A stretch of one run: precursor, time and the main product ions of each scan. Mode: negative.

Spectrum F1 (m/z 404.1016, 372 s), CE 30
<pre>
61.9888: 999
</pre>

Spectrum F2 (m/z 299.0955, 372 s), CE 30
<pre>
59.0151: 223
95.0245: 52
113.0358: 759
114.0186: 395
127.0564: 268
128.0309: 120
131.0471: 999
145.0617: 924
156.9880: 497
217.0025: 234
223.0238: 355
</pre>

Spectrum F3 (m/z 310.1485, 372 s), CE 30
<pre>
43.0205: 54
59.0138: 999
71.0183: 39
72.9933: 234
73.0283: 85
88.0771: 104
89.0234: 44
147.0326: 226
236.1115: 663
</pre>

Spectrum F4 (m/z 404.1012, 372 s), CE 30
<pre>
61.9883: 999
258.1432: 75
</pre>

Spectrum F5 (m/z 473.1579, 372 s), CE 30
<pre>
89.0221: 20
101.0251: 36
113.0339: 63
114.0171: 50
119.0287: 17
131.0452: 999
143.0255: 12
161.0455: 53
179.0540: 38
</pre>

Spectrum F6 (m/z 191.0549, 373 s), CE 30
<pre>
59.0133: 999
</pre>

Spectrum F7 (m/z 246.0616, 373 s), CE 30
<pre>
74.0249: 999
</pre>

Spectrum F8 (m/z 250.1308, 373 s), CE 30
<pre>
72.9925: 232
127.0490: 459
128.0350: 999
145.0556: 900
234.1243: 831
</pre>

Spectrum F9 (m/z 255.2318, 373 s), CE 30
<pre>
78.9560: 999
</pre>

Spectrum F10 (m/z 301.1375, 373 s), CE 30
<pre>
59.0138: 580
174.9986: 999
</pre>

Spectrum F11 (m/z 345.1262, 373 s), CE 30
<pre>
41.9989: 173
75.0079: 462
123.0904: 296
145.0936: 321
145.0988: 643
145.1080: 482
163.0783: 341
167.0836: 518
211.1040: 582
224.1202: 999
239.1034: 929
</pre>

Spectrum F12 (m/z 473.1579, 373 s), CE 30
<pre>
89.0237: 65
113.0316: 79
114.0195: 28
131.0450: 999
161.0453: 34
221.0604: 24
221.0740: 16
410.9059: 22
</pre>

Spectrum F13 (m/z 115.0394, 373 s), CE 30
<pre>
41.0067: 999
</pre>

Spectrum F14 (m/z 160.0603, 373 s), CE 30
<pre>
59.0140: 999
</pre>

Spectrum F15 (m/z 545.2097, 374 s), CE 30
<pre>
203.1034: 999
501.2318: 334
</pre>

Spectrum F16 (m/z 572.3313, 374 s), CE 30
<pre>
528.3096: 999
</pre>

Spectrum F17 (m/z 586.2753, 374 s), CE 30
<pre>
161.0489: 79
244.1633: 999
542.3211: 73
556.3088: 221
586.2667: 378
</pre>

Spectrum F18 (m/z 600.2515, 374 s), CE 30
<pre>
182.0917: 26
258.1412: 999
258.1936: 93
582.3167: 46
</pre>

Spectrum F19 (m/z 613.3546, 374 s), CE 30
<pre>
613.3000: 171
613.3580: 999
613.3799: 599
</pre>

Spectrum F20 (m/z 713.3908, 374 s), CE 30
<pre>
678.3582: 63
695.3861: 329
713.3927: 999
</pre>

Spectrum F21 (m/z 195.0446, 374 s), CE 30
<pre>
55.0296: 53
59.0144: 55
67.0313: 205
71.0118: 30
75.0076: 279
113.0331: 190
116.9288: 406
159.8944: 226
176.8922: 999
</pre>

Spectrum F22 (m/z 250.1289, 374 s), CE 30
<pre>
127.0530: 999
145.0667: 534
</pre>

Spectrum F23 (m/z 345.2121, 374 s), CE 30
<pre>
73.0261: 230
123.0931: 299
145.0941: 934
211.1061: 490
271.2101: 999
315.2050: 479
</pre>

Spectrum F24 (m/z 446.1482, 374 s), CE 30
<pre>
59.0141: 109
72.9907: 91
101.0243: 215
104.0352: 999
161.0439: 316
179.0530: 95
186.1227: 49
221.0606: 318
402.2295: 214
</pre>

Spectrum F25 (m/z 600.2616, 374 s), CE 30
<pre>
258.1440: 999
258.1621: 279
258.1837: 279
</pre>

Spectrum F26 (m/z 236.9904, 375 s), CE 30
<pre>
59.0156: 277
158.9608: 999
176.9696: 288
</pre>

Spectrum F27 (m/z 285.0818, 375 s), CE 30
<pre>
113.0331: 999
</pre>

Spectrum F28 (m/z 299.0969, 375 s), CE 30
<pre>
59.0125: 109
95.0285: 230
109.0393: 148
109.0473: 49
113.0368: 376
114.0201: 403
119.0383: 257
127.0475: 372
128.0316: 160
131.0461: 999
145.0595: 767
</pre>

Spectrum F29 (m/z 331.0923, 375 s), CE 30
<pre>
59.0139: 44
61.9894: 135
78.9561: 51
127.0533: 838
145.0595: 999
</pre>

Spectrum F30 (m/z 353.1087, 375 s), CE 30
<pre>
59.0133: 999
72.9913: 296
73.0285: 593
85.0270: 320
188.9351: 953
</pre>

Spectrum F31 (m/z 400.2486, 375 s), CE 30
<pre>
57.9754: 999
145.0627: 593
145.1022: 527
</pre>

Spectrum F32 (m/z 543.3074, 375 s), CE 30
<pre>
428.2221: 752
508.2796: 983
525.2867: 999
</pre>

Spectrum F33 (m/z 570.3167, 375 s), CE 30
<pre>
570.2839: 333
570.3016: 222
570.3223: 999
570.3498: 333
</pre>

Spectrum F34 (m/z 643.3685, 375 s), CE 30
<pre>
599.3134: 999
</pre>

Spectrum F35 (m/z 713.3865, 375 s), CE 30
<pre>
678.3359: 186
695.3579: 94
713.3802: 999
</pre>

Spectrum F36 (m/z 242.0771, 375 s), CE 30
<pre>
168.0391: 999
</pre>

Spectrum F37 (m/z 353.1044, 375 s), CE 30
<pre>
59.0144: 289
73.0309: 214
113.0238: 999
131.0346: 430
157.0125: 314
175.0265: 166
188.9379: 517
</pre>

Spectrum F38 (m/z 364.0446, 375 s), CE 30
<pre>
100.0387: 582
155.0827: 435
238.1211: 90
320.0572: 624
346.0352: 758
364.0484: 999
</pre>

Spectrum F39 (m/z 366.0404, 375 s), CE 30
<pre>
155.0798: 693
304.0407: 582
322.0494: 999
348.0363: 208
</pre>

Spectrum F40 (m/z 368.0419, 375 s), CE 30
<pre>
238.9664: 60
324.0571: 69
368.0418: 999
</pre>

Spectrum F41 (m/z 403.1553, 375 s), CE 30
<pre>
113.0375: 30
131.0470: 32
240.1142: 175
258.1196: 999
288.1330: 192
</pre>

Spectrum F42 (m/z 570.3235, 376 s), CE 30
<pre>
354.1074: 121
570.3273: 999
</pre>

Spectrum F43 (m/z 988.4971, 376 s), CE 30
<pre>
988.4758: 929
988.5071: 999
988.5432: 372
</pre>

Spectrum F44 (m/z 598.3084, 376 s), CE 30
<pre>
113.0442: 103
411.2323: 215
568.3089: 999
568.3467: 231
580.3333: 345
</pre>

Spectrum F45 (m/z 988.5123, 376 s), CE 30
<pre>
928.2683: 34
988.5107: 999
</pre>

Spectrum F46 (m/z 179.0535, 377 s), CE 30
<pre>
41.0053: 79
55.0176: 23
59.0136: 999
71.0129: 26
73.0309: 53
75.0078: 27
76.9705: 108
85.0288: 28
87.0091: 187
90.9704: 641
90.9781: 118
94.9820: 90
99.0028: 61
116.9689: 300
</pre>

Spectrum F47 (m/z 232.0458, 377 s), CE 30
<pre>
66.0053: 380
70.0295: 652
73.0319: 999
86.0216: 145
114.0169: 333
139.0242: 368
</pre>

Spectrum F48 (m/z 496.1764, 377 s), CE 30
<pre>
61.9883: 133
137.0376: 99
154.0615: 999
356.0827: 400
</pre>

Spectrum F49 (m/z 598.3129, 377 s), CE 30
<pre>
242.1516: 10
568.3042: 48
568.3220: 64
580.2614: 16
580.3082: 36
598.3182: 999
</pre>

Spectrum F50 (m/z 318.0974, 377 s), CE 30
<pre>
60.9943: 162
78.9590: 227
96.9660: 108
123.9966: 68
125.0011: 285
152.9969: 360
167.0056: 78
171.0070: 999
180.0203: 98
181.0281: 49
182.0578: 66
197.0201: 230
226.0469: 91
241.0687: 94
</pre>

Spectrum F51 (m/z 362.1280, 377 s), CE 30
<pre>
104.0331: 117
113.0305: 183
144.0719: 414
145.0649: 346
156.0749: 287
187.0887: 236
302.1069: 999
332.1208: 786
</pre>

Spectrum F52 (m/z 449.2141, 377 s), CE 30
<pre>
128.0334: 360
164.0723: 300
173.1010: 44
198.1233: 94
242.1116: 495
267.0729: 219
275.1105: 999
283.1465: 56
284.1410: 367
</pre>

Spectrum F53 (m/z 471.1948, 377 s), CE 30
<pre>
127.0517: 202
145.0615: 999
145.0756: 149
281.1500: 231
385.1868: 54
</pre>

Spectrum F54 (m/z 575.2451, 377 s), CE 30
<pre>
127.0506: 8
256.1263: 34
258.0934: 45
327.1666: 13
384.1814: 55
471.2783: 76
557.2422: 281
575.2490: 999
</pre>

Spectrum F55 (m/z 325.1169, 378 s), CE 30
<pre>
59.0145: 28
74.0210: 16
84.0427: 33
109.0368: 19
127.0506: 219
128.0369: 41
145.0634: 999
243.0309: 42
</pre>

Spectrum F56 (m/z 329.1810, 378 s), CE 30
<pre>
145.0956: 229
145.1001: 114
243.1808: 999
248.9569: 300
248.9797: 300
</pre>

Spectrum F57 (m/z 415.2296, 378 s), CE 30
<pre>
59.0140: 389
131.0820: 348
145.0630: 610
173.0994: 999
173.1135: 533
180.0982: 679
207.0374: 728
223.1178: 907
270.9525: 500
355.2008: 954
373.2162: 391
397.2234: 605
415.2256: 619
</pre>

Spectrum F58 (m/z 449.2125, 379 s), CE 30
<pre>
128.0361: 711
164.0710: 604
173.1044: 248
242.1114: 293
267.0770: 514
275.0955: 730
275.1023: 209
284.1197: 582
449.2163: 999
</pre>

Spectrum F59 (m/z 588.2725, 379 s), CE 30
<pre>
570.2792: 999
</pre>

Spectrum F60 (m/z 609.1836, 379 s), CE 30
<pre>
267.0709: 999
</pre>

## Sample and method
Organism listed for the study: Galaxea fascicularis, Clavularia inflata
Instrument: ABI Sciex 6600 TripleTOF
Preparation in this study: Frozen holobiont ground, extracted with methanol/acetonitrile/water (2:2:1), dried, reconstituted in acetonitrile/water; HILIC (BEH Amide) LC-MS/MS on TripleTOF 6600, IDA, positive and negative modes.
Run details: material: whole coral holobiont; treatment: heat stress (33 °C); time: 72 h; method: HILIC, negative mode; chromatography: HILIC; ACQUITY UPLC BEH Amide (100 x 2.1mm,1.7um)
Data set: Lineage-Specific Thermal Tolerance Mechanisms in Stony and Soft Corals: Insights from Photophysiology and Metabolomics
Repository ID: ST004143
